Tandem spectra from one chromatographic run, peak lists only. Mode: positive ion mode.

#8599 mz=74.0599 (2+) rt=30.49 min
56.0498:18
57.0338:29
74.0600:100

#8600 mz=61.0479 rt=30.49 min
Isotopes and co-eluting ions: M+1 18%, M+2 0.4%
61.0416:17
61.0479:100

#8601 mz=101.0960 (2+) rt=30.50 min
53.0025:7
55.0545:32
56.0498:10
57.0701:100
59.0494:8
59.0606:61
60.0446:13
72.0807:5
83.0491:3
83.0603:3
84.0443:4
119.0189:85

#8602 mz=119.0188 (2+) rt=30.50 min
59.0606:38
60.0446:2
61.0286:2
87.0552:11
91.0542:58
101.0083:19
119.0189:100
137.0294:27

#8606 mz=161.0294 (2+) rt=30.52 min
87.0441:4
101.0083:14
119.0189:100
120.0195:3
137.0295:34
143.0353:7
161.0295:6
179.0401:7
179.0568:3

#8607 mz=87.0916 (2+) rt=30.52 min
59.0494:3
59.0606:4
69.0335:1
70.0652:56
87.0917:100

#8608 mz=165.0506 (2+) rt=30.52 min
69.0335:10
95.0855:3
101.0083:13
109.1010:2
119.0190:72
119.0855:3
124.0244:9
137.0296:23
142.0349:100
160.0455:23

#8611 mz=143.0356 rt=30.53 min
97.1011:2
101.0083:17
102.0090:7
119.0189:100
120.0194:33
125.0246:3
137.0295:33
138.0300:11
143.0353:23

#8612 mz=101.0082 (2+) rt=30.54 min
53.0025:7
55.0545:34
56.0497:11
57.0701:100
59.0494:9
59.0606:58
60.0446:16
72.0808:7
83.0491:3
83.0604:3
84.0443:4
101.0083:14
119.0189:87

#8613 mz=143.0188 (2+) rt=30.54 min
97.1012:2
101.0083:17
102.0090:7
119.0189:100
120.0194:36
125.0248:3
137.0295:30
138.0300:12
161.0462:8

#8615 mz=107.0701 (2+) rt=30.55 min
53.2308:2
62.5722:3
63.0442:15
73.8525:3
74.0910:3
79.0542:5
79.2856:3
84.4592:3
86.6434:3
89.0596:100
91.0544:11
93.6890:3
102.0756:3
110.7279:3
113.4555:3
122.0660:3

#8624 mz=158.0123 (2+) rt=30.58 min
56.9650:7
57.9350:4
72.0807:3
98.9753:100
116.9719:39
116.9858:89
134.9585:4
134.9964:52
152.9691:15
153.0069:5
170.9799:3

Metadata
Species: Mus musculus
Mass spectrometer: Thermo Exactive Plus Orbitrap
Sample: genotype: wild type; time: 9 h; method: HILIC, positive mode; material: bone marrow-derived macrophages; treatment: cystine starvation plus LPS; chromatography: HILIC; XBridge BEH Amide (150 x 2.1mm, 2.5um)
Study: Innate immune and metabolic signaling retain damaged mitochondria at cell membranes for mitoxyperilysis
